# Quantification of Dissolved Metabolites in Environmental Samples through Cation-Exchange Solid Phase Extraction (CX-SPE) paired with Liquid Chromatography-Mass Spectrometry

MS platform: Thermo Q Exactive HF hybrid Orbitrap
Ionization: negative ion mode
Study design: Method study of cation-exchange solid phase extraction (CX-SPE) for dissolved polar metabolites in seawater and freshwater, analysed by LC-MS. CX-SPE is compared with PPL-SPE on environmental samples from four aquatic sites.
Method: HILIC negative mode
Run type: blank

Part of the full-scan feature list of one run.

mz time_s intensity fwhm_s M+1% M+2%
206.047 592 6.6e5 284 - -
175.062 592 6.2e5 4 - -
200.094 592 6.1e5 4 - -
130.040 592 5.9e5 5 7 14
150.067 592 5.8e5 5 - -
135.067 592 5.8e5 4 - -
173.083 592 5.2e5 4 - -
179.057 592 4.9e5 4 - -
108.019 592 4.8e5 4 - -
189.078 592 4.8e5 4 - -
186.078 592 4.7e5 5 - -
172.062 592 4.1e5 4 - -
202.073 592 4.1e5 4 - -
198.078 592 4.0e5 4 - -
177.078 592 4.0e5 5 - -
162.067 592 4.0e5 5 - -
160.062 592 3.9e5 4 - -
144.056 592 3.7e5 5 - -
146.072 592 3.7e5 4 - -
96.976 612 8.5e5 297 - -
61.987 613 3.1e6 13 - -
230.013 619 4.9e6 10 7 5
176.994 619 8.0e5 13 17 -
91.029 620 7.7e5 29 - -
210.004 621 5.8e5 9 9 -
61.987 622 2.2e6 16 - -
177.981 625 8.4e5 12 - -
95.975 629 6.2e5 4 - -
95.975 635 3.2e6 9 - -
128.032 635 1.2e6 13 3 6
129.019 636 2.2e6 15 6 -
85.028 636 5.7e5 17 5 -
61.987 640 2.4e6 21 - -
226.011 640 3.8e5 13 9 -
115.003 657 9.7e5 17 5 -
195.051 660 1.2e6 27 8 -
61.001 661 4.4e5 99 - -
107.035 662 2.2e6 9 5 -
145.051 662 9.5e5 5 8 3
91.029 662 9.0e5 14 - -
65.013 662 7.7e5 5 - -
120.056 662 5.5e5 8 - -
131.036 662 5.4e5 8 7 21
105.045 662 4.8e5 9 - -
130.040 662 4.5e5 8 - -
122.035 662 4.0e5 5 - -
82.029 662 4.0e5 5 - -
159.067 662 3.8e5 5 - -
133.051 662 3.8e5 5 - -
66.009 662 3.7e5 5 - -
83.024 663 1.6e6 13 - -
92.024 663 6.1e5 5 - -
68.013 663 4.4e5 5 - -
190.991 665 3.1e6 17 17 -
200.986 668 4.1e5 19 10 -
76.969 669 3.3e6 707 - -
94.980 674 2.4e7 703 - -
172.958 674 5.2e6 181 - -
61.987 674 2.3e6 21 - -
154.947 675 2.2e6 173 - -
96.976 675 8.7e5 158 - -
232.925 675 8.2e5 157 - -
173.957 675 5.2e5 173 16 -
174.954 675 3.8e5 93 - -
229.018 676 6.5e5 9 8 5
114.004 676 4.5e5 9 - -
61.987 677 2.3e6 4 - -
61.987 687 2.4e6 27 - -
116.928 687 5.0e5 33 - -
351.042 693 1.3e6 18 13 2
80.964 694 6.2e5 116 - -
165.019 701 5.1e6 14 9 -
121.029 701 1.8e6 15 8 -
61.987 710 2.0e6 6 - -
100.985 712 5.2e5 74 - -
61.987 717 2.3e6 8 - -
61.987 724 1.9e6 24 - -
91.029 740 6.7e5 27 - -
229.018 744 3.1e6 12 10 4
114.004 744 6.1e5 13 - -
353.150 760 3.1e6 10 1 3
352.147 761 4.2e5 10 - -
147.029 769 5.4e5 49 8 -
121.044 771 6.4e6 11 4 1
117.018 771 6.2e5 14 5 -
77.054 771 4.2e5 10 - -
61.987 772 1.9e6 30 - -
171.016 775 5.2e5 12 - -
162.960 789 5.5e5 179 - -
105.045 789 3.8e5 62 - -
96.976 802 5.5e5 53 - -
61.987 804 2.4e6 57 - -
116.928 804 6.8e5 4 - -
133.013 807 3.1e6 27 5 -
228.932 807 6.0e5 163 - -
188.939 807 4.0e5 166 - -
122.967 808 4.0e5 129 - -
80.964 809 5.8e5 121 - -
165.019 811 1.2e6 29 - -
200.986 818 4.7e5 17 - -
152.986 826 3.8e5 12 - -
131.036 835 4.3e5 40 - -
200.986 842 9.4e5 15 - -
92.024 844 4.7e5 18 - -
135.944 849 5.7e5 108 5 -
79.956 865 4.4e5 5 - -
61.987 867 1.7e6 49 - -
149.009 867 4.1e5 26 - -
61.996 869 3.9e5 11 - -
100.490 870 1.0e6 12 - -
424.963 870 8.8e5 11 19 12
374.952 870 6.7e5 14 13 -
79.956 870 6.4e5 12 - -
200.986 871 5.5e7 15 7 4
99.988 871 1.2e7 14 - -
155.988 871 5.6e6 14 6 4
222.968 871 1.0e6 17 9 -
100.986 871 5.3e5 14 - -
95.013 871 4.2e5 13 - -
171.983 873 6.1e5 15 - -
262.961 873 4.4e5 19 9 -
135.944 877 5.6e5 18 - -
80.964 879 6.6e5 452 - -
288.950 884 4.1e5 17 - -
204.497 885 4.3e5 19 22 -
107.986 887 5.3e5 20 - -
88.987 891 6.2e6 22 3 1
122.035 896 3.7e5 8 - -
138.970 897 1.4e7 11 2 4
79.956 897 1.4e6 12 - -
118.941 899 4.0e6 16 - -
61.001 899 8.0e5 16 - -
61.996 899 4.7e5 10 - -
96.959 900 1.4e8 11 0 4
194.927 900 1.9e7 7 0 8
216.910 900 1.7e6 18 - -
97.958 900 1.1e6 11 - -
409.002 901 3.7e5 11 - -
174.937 902 1.3e6 10 - -
118.040 902 4.0e5 52 - -
252.915 904 7.6e5 8 - -
61.987 907 1.5e6 96 - -
230.997 907 4.8e5 12 - -
158.934 910 4.4e5 46 - -
216.981 911 2.1e6 16 7 4
96.976 913 4.9e5 17 - -
95.979 921 6.7e5 85 - -
96.976 921 4.4e5 50 - -
172.958 931 1.1e6 384 - -
154.947 931 4.4e5 384 - -
195.992 949 4.8e5 11 4 5
122.035 958 3.9e5 7 - -
200.986 972 4.9e5 3 - -
96.976 974 3.8e5 30 - -
120.056 976 4.1e5 25 - -
117.018 978 4.4e5 13 - -
122.035 979 3.9e5 20 - -
95.979 989 5.5e5 25 - -
191.020 996 4.1e5 242 - -
95.979 1000 5.3e5 10 - -
61.987 1002 1.1e6 5 - -
61.987 1013 1.3e6 14 - -
136.051 1013 6.2e5 70 - -
122.035 1013 5.0e5 31 - -
82.029 1013 4.9e5 66 - -
134.035 1013 4.8e5 84 - -
61.987 1026 1.3e6 35 - -
118.941 1030 3.9e5 280 - -
135.944 1031 9.8e5 90 - -
96.976 1031 3.7e5 46 - -
116.928 1035 2.9e6 16 - -
194.906 1035 1.3e6 17 - -
95.979 1035 5.3e5 47 - -
92.024 1036 6.2e5 130 - -
122.035 1036 4.6e5 14 - -
137.940 1038 3.7e5 80 - -
122.967 1048 3.7e5 171 - -
61.987 1055 1.1e6 10 - -
105.045 1055 4.7e5 197 - -
122.035 1055 4.4e5 7 - -
122.035 1065 4.5e5 8 - -
82.029 1065 4.4e5 66 - -
61.987 1066 1.3e6 11 - -
61.001 1072 3.8e5 91 - -
122.035 1077 4.9e5 24 - -
120.056 1082 6.0e5 101 - -
122.967 1092 3.7e5 22 - -
61.987 1095 1.1e6 11 - -
120.056 1102 5.6e5 24 - -
118.040 1102 4.7e5 60 5 -
61.987 1106 1.3e6 11 - -
105.045 1123 4.0e5 15 - -
61.987 1125 1.3e6 25 - -
118.040 1125 3.9e5 10 - -
120.056 1127 5.0e5 8 - -
96.976 1130 3.7e5 159 - -
100.985 1138 6.1e5 441 - -
61.987 1139 1.2e6 14 - -
81.045 1139 4.2e5 170 - -
95.979 1140 5.5e5 165 - -
